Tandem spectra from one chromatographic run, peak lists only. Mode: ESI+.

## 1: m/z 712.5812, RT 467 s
121.102 13
159.117 12
161.133 11
175.146 26
187.151 11
213.158 15
215.183 16
225.160 17
289.252 10
295.242 10
311.237 14
313.251 38
315.268 12
337.272 73
339.267 14
339.291 69
341.285 22
363.288 33
365.305 137
367.318 18
387.289 98
389.302 35
389.316 13
413.307 23
415.320 69
439.330 15
523.473 21
585.488 15
613.473 17
677.542 305
695.554 476
712.581 999

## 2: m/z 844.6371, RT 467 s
161.132 14
175.148 14
184.074 82
197.081 191
237.112 18
263.126 14
786.593 675
793.610 109
809.605 55
844.638 999

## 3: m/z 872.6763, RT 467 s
184.074 161
813.678 72
814.608 47
814.680 999

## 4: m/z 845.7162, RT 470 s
184.073 210
197.080 26
787.588 41
787.662 999
794.609 20

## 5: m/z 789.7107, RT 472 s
125.000 35
184.073 999
185.076 375
186.078 135
771.657 78
787.146 46

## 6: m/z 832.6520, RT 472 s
184.072 999
185.075 91
387.293 79
446.329 56
533.380 39
575.500 40
612.598 97
630.617 49
649.515 226
652.628 63
670.627 212
691.605 56
773.504 275
774.576 65
774.624 184
803.108 114
813.683 68
814.693 59
815.664 52

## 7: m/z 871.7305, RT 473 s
184.073 166
813.679 999

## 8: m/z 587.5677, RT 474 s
313.274 263
314.278 308
552.505 999
570.513 46

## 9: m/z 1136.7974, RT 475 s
264.268 57
614.620 63
632.631 506
650.642 120
794.685 49
812.688 26
956.731 112
974.733 37
974.761 27
1118.786 679
1136.795 999

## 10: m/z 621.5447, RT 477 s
251.256 24
262.252 203
263.255 151
264.269 59
265.271 69
280.257 31
281.265 24
339.290 233
529.489 23
573.578 34
585.572 52
586.531 27
603.532 242
603.586 999
604.534 66
621.551 584

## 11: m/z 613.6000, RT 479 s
312.261 23
313.274 245
314.277 245
339.289 207
340.293 258
341.305 21
342.307 28
577.516 31
578.519 999
596.530 69

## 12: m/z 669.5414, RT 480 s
161.137 5
223.147 13
227.176 8
293.225 21
301.290 6
311.234 24
311.249 7
341.304 100
385.271 35
386.268 37
634.534 11
634.645 8
651.523 10
651.557 19
651.647 36
652.530 21
669.536 999

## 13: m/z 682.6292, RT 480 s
88.075 32
88.113 238
265.255 17
280.261 9
282.267 26
296.265 14
313.266 9
313.291 19
314.275 37
334.297 24
337.272 39
337.292 10
339.294 34
368.397 10
383.300 41
385.137 10
441.211 22
496.261 38
497.258 18
497.282 23
535.509 18
553.329 59
604.521 26
609.378 29
609.405 105
646.605 67
646.637 53
647.551 20
664.576 14
664.604 46
664.626 133
665.456 366
680.470 41
682.626 999

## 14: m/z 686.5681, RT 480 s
215.183 20
227.177 19
269.227 20
293.224 70
311.236 112
341.304 915
385.274 128
415.281 109
431.087 19
547.466 77
651.527 401
668.640 30
669.544 227
686.566 999

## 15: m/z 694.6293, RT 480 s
100.113 144
321.207 30
322.213 31
407.247 26
579.530 999
634.480 104
659.667 23
694.623 439

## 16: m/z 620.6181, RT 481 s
203.180 20
250.253 44
262.253 537
269.226 33
280.264 80
287.237 62
361.273 59
572.575 32
584.571 123
585.521 73
602.584 999
603.532 180

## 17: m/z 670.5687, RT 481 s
121.101 10
131.087 14
133.101 13
149.094 10
157.103 10
159.114 11
169.101 12
171.116 18
173.133 13
183.120 12
185.136 15
197.137 15
201.167 10
211.150 11
213.165 15
215.182 15
223.141 10
227.185 17
229.164 9
237.167 11
241.156 10
267.216 10
269.223 19
283.242 20
293.225 77
311.236 125
329.246 26
385.273 89
387.290 38
389.295 10
551.497 10
579.527 10
635.538 134
652.633 24
653.548 329
670.559 999

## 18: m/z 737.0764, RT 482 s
162.949 15
184.073 93
185.078 71
186.083 33
339.279 12
339.292 30
340.284 12
417.314 11
426.317 106
426.813 78
556.359 8
579.533 10
604.529 21
615.410 16
707.598 17
728.090 18
737.085 999

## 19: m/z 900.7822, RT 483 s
184.075 161
758.569 39
813.613 25
813.679 999
842.651 34
900.779 132

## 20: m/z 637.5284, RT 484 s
262.247 31
265.268 31
337.273 168
338.274 199
338.305 24
339.291 337
340.276 95
340.292 59
341.307 107
370.331 62
600.617 63
602.528 999
603.531 604
619.598 48
619.631 64
620.503 210
620.555 64
621.542 48

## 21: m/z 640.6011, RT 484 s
337.274 34
338.277 66
339.286 122
340.292 153
341.298 145
342.308 79
343.310 51
603.532 26
604.533 36
605.537 999
623.547 50

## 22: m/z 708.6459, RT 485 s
88.078 27
88.114 653
89.119 24
262.252 21
585.578 19
602.576 16
603.585 111
621.594 38
648.462 24
673.608 39
690.492 18
690.521 30
691.459 22
706.432 33
708.646 999

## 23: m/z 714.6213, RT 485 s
313.255 22
337.273 38
339.289 399
341.284 118
365.304 40
367.319 110
369.300 181
387.287 77
389.306 36
415.320 347
417.333 35
441.304 63
599.506 23
623.513 25
679.563 467
697.570 999

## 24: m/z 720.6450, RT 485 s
59.064 8
83.086 16
100.114 225
101.105 6
184.073 199
262.254 29
263.257 15
319.192 33
320.200 31
321.208 44
322.212 28
324.226 9
375.224 9
376.228 9
551.507 7
579.531 144
602.574 10
602.595 9
603.585 114
605.540 10
620.594 7
621.596 38
629.553 7
629.589 7
659.468 9
660.491 158
702.700 7
720.641 999

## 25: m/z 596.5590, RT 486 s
263.239 39
311.256 92
312.325 21
313.274 27
337.274 399
339.287 94
561.521 999
578.582 59
578.602 24
579.529 330
596.562 280

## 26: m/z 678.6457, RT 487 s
59.063 49
245.225 23
263.236 68
379.283 720
381.299 999
407.312 377
409.329 56
517.422 22
545.452 41
573.480 413
601.516 459
602.585 23
643.519 26
661.538 198
678.643 256

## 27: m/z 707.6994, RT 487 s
59.063 638
60.070 41
86.095 49
88.114 999
184.073 676
185.076 97
262.248 391
262.272 86
339.284 131
562.521 84
602.569 677
602.612 44
620.587 532
630.591 45
630.610 134
647.484 181
690.529 47
690.635 187

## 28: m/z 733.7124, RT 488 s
88.114 269
184.072 279
185.076 61
262.254 63
341.305 22
392.292 48
393.292 43
592.572 22
616.607 19
628.551 16
628.598 204
646.589 13
646.614 83
651.511 20
651.540 20
731.401 25
733.712 999

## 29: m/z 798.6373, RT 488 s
123.117 11
135.116 11
149.024 33
149.136 9
161.134 8
163.156 10
167.034 8
177.165 12
183.065 69
184.073 36
189.166 9
203.180 15
209.082 9
217.196 8
250.249 25
257.227 10
261.153 8
264.267 64
279.157 15
282.279 12
341.326 8
391.281 170
408.323 8
427.275 8
465.358 12
477.433 9
600.607 48
618.615 139
636.612 19
657.576 10
699.536 25
739.459 11
739.536 8
780.665 353
781.606 90
798.628 999

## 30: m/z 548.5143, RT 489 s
107.050 175
149.059 425
163.113 67
167.069 197
205.121 30
219.173 28
419.351 819
475.412 999
531.476 117

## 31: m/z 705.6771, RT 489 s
59.063 999
184.074 456
185.076 84
186.076 41
262.252 78
263.255 56
405.299 62
407.315 251
408.321 308
572.464 49
599.500 54
600.498 289
600.526 72
628.581 57
628.607 41
629.561 54
629.594 252
646.610 112
647.613 49
688.555 105
703.320 59

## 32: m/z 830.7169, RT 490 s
184.073 79
197.081 67
264.269 49
265.273 47
282.278 22
300.291 25
533.417 26
573.486 26
620.621 28
630.619 24
631.621 45
632.625 208
648.622 24
649.627 56
650.639 627
668.651 999
772.612 24
795.626 45
812.683 682
813.641 47
824.668 26

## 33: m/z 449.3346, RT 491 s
59.064 645
350.352 16
419.322 21
420.308 45
449.338 999

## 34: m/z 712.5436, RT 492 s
105.034 12
135.116 9
261.219 10
263.234 10
413.266 88
415.283 195
417.292 23
439.285 24
439.334 12
441.299 198
443.314 125
537.505 9
547.472 15
565.507 14
573.488 395
649.654 10
667.633 14
677.534 12
695.522 35
695.547 11
710.315 8
712.547 999

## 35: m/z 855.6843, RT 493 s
672.621 129
796.613 166
855.684 999

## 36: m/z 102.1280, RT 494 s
57.073 11
58.068 39
59.902 10
60.048 484
60.085 391
72.083 11
74.099 28
84.084 10
102.130 999

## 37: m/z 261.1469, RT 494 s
98.976 999
99.983 112
140.007 106
141.004 326
141.045 267
159.000 226
159.031 340
159.999 341
160.005 57
160.038 270
178.097 180
201.021 207
201.061 191
201.099 32
202.129 48

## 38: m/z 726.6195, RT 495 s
311.252 19
311.266 16
313.273 73
336.130 15
339.285 32
353.261 20
355.287 23
366.272 14
381.341 17
409.333 27
427.333 32
435.347 103
437.367 65
439.351 12
453.353 205
457.322 16
495.435 23
521.455 41
543.495 38
547.456 30
547.473 14
549.485 496
551.505 63
577.516 441
585.513 17
605.527 13
644.595 27
666.489 15
667.487 74
685.453 12
691.565 13
691.597 31
709.570 33
709.602 14
724.315 16
726.614 999

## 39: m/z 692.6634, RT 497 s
59.063 117
245.224 12
262.245 20
263.233 9
265.253 15
313.261 13
339.287 8
341.302 10
343.315 12
363.295 9
365.298 14
367.316 9
369.302 9
390.314 12
393.301 113
395.314 188
418.345 21
419.345 11
421.329 57
423.346 12
435.346 9
573.484 110
577.497 16
577.519 31
601.511 67
601.540 17
616.602 26
616.626 11
628.598 11
634.633 15
656.549 15
657.566 92
674.650 9
675.535 18
675.576 102
692.659 999

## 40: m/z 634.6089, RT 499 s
250.251 44
262.252 468
280.262 71
586.585 25
598.587 117
616.598 999
634.610 263

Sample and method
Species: Mus musculus
Material: kidney
Enos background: +/+
Health: diabetic
Genotype: db/db
Title: Metabolomics Workbench ST000672 - GNPS - Diabetic Microvascular Plasma/Tissue Comparison (part II)
MassIVE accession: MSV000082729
